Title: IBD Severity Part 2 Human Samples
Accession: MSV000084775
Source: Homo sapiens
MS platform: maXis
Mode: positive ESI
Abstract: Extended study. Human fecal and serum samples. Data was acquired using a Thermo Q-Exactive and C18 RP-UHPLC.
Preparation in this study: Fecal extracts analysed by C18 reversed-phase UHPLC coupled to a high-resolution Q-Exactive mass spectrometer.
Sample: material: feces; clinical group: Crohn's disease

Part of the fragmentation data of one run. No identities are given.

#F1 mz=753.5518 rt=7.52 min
165.0915 4
425.3415 8
426.3407 4
590.4152 6
591.4274 5
592.4353 100
593.4391 46
594.4451 9
608.4327 4
610.4515 16
611.4464 7
717.5172 13
718.5221 8
751.5173 20

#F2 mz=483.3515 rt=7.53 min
80.0572 19
95.0848 30
108.9922 22
119.0851 23
123.1145 38
137.1355 23
139.1140 24
145.1014 40
159.1236 29
161.1278 34
165.0919 28
175.1501 21
201.1632 39
219.1798 36
227.1850 34
229.0485 20
245.1909 30
246.1921 20
319.1906 24
319.2621 100
320.2704 24
443.3492 21
480.3714 28
481.3615 49

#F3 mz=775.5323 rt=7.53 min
330.9232 3
333.2342 5
333.2741 4
357.2779 4
390.2456 4
633.8522 4
650.4454 4
771.5000 4
773.5187 6
775.5262 100

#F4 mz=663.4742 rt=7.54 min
661.4399 3
663.4657 100

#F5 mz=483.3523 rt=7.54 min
95.0855 14
109.1008 19
135.1174 37
139.1076 18
149.1314 46
165.0878 14
177.0884 17
189.0785 17
202.1674 16
205.1606 16
245.1931 21
266.0655 16
273.2243 24
319.2607 100
320.2666 17
321.2795 19
444.3242 16
447.2422 17
481.3641 19

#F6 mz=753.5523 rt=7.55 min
328.1545 4
425.3413 11
590.4146 7
591.4224 6
592.4338 100
593.4395 28
594.4434 13
608.4162 5
609.4305 5
610.4441 18
611.4513 6
628.4562 3
715.5266 3
717.5204 21
718.5221 8
733.5099 4
751.5140 23

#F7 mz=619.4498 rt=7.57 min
186.9670 5
269.9364 4
289.9455 8
290.0149 3
331.9544 5
351.9600 4
353.9550 8
371.9763 4
393.9689 12
395.9685 5
411.9826 4
413.9775 6
414.9819 4
415.9714 24
429.2957 3
455.9846 20
456.9952 5
457.9745 7
475.9978 20
476.9983 3
477.9881 24
478.9870 4
494.0004 4
540.0060 100
541.0002 6
558.0163 29
602.0168 3

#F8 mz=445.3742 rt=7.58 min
81.0700 7
95.0853 4
105.0711 5
107.0876 9
109.1004 7
122.0721 5
137.0965 4
137.1345 6
145.1033 5
147.1180 6
149.1349 4
157.0968 5
165.0909 100
166.0929 23
177.0888 5
189.1623 4
205.1188 4
217.1969 4
293.1731 5
312.1942 8
329.1986 13
330.2161 5
425.3354 4
443.3341 7

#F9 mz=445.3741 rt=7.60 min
79.0548 4
95.0835 6
119.0839 3
121.1007 6
123.0786 4
137.0941 8
147.1187 4
149.0962 15
149.1331 4
155.0852 4
165.0912 100
166.0942 15
177.0864 4
191.1101 4
199.1475 5
205.1233 5
232.2135 4
257.2398 4
329.2020 6
411.2472 4
443.2852 4
443.3336 37

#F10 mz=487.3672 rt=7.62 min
246.0981 2
299.1914 2
321.2835 3
337.2032 3
484.3382 2
485.3604 18
487.3608 100

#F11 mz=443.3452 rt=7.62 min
90.9762 5
92.0601 4
123.1160 6
137.0964 5
149.0930 12
161.1359 6
163.1127 5
163.1471 6
165.0910 100
166.0941 17
205.1251 9
261.1368 5
285.1187 4
324.2742 7
329.2015 4
337.2076 7
338.2066 5

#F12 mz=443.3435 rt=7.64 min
107.0857 7
109.1001 7
137.0939 14
149.1302 6
151.1112 7
165.0913 100
166.0962 11
179.1089 14
247.0036 6
255.2135 5
293.2816 5
337.2033 6
441.2859 5

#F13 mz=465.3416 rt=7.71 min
135.1187 5
137.0952 6
165.0911 100
166.0980 16
205.1215 9
435.2682 4
463.3597 5

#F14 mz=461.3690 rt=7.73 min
69.0709 5
81.0723 10
83.0505 7
95.0864 11
109.1003 10
123.1182 5
135.1180 18
163.1107 5
165.0910 100
166.0951 9
177.0915 5
178.8872 5
205.1237 16
317.1783 7

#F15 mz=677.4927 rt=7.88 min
200.9493 100
675.4435 95

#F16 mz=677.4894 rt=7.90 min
501.3433 6
677.4802 100

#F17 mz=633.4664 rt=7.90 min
219.1194 86
226.9496 93
353.2332 76
463.2773 77
468.3424 76
572.3098 100
591.3248 92
631.4648 100

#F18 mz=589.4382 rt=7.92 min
314.1063 43
347.1729 76
554.8762 100
587.4234 90

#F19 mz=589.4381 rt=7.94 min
133.0925 3
173.1395 3
242.9545 5
451.3709 3
554.3699 16
554.8755 9
555.3688 4
589.4316 100

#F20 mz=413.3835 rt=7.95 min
97.1050 6
121.1007 5
128.9531 3
149.0955 100
150.1014 9
161.0973 4
173.0967 4
173.1363 3
174.1046 9
189.1259 46
190.1323 13
203.1425 4
332.2168 3

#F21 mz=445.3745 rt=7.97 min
83.0860 8
95.0838 4
97.1005 5
119.0891 5
131.0847 4
137.0986 4
149.0960 13
155.0849 4
165.0914 100
166.0955 8
177.0917 40
178.0888 5
189.1310 5
189.1670 4
193.0923 4
201.1280 4
203.1072 14
205.1255 10
445.3787 4

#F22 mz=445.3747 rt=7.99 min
95.0864 4
119.0891 3
121.1009 4
131.0846 5
137.0956 9
147.1146 3
149.0965 11
151.0750 7
152.0818 5
153.0904 3
162.0673 4
165.0914 100
166.0947 13
177.0920 31
191.1069 6
203.1062 14
205.1207 4

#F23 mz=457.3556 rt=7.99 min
95.0874 7
149.0988 6
163.1461 4
165.0904 13
205.1255 4
398.2690 4
437.2680 6
457.3499 100

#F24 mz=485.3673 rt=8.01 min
165.0949 43
190.1684 34
295.1481 42
321.2791 85
426.2018 29
482.3803 52
483.3419 100

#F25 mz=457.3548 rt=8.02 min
130.0508 33
149.0961 16
162.0207 19
165.0926 100
201.1282 17
203.1065 36
283.2732 17
441.3369 18

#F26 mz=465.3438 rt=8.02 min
109.0995 5
121.0993 5
132.9892 4
135.0779 5
135.1157 5
137.0939 4
147.1154 7
149.1321 7
159.1170 5
165.0919 100
166.0949 16
205.1196 5
231.1753 4
299.0576 4
339.2672 5
365.2557 3
444.3643 4
463.2747 3
463.3171 10

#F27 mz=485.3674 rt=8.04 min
81.0713 15
251.1799 14
253.1041 12
319.1956 19
321.2768 54
482.3589 11
483.2171 12
483.3412 86
483.3811 100

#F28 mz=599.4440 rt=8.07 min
319.1953 35
320.1990 11
337.2059 100
338.2082 26
355.2144 15
356.2153 4

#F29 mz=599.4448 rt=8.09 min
319.1963 54
320.2022 13
321.2717 3
325.2182 3
337.2042 100
338.2092 16
339.2157 4
341.1978 3
355.2129 19
356.2179 5
483.3888 4
515.3229 4
597.3193 4

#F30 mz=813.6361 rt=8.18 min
129.0909 13
253.1967 10
339.2704 5
357.2769 48
367.2921 21
368.3101 7
385.3083 100
386.3127 30
387.3113 7
404.9171 6
667.3891 6
741.5889 14
761.5562 6
777.5807 6
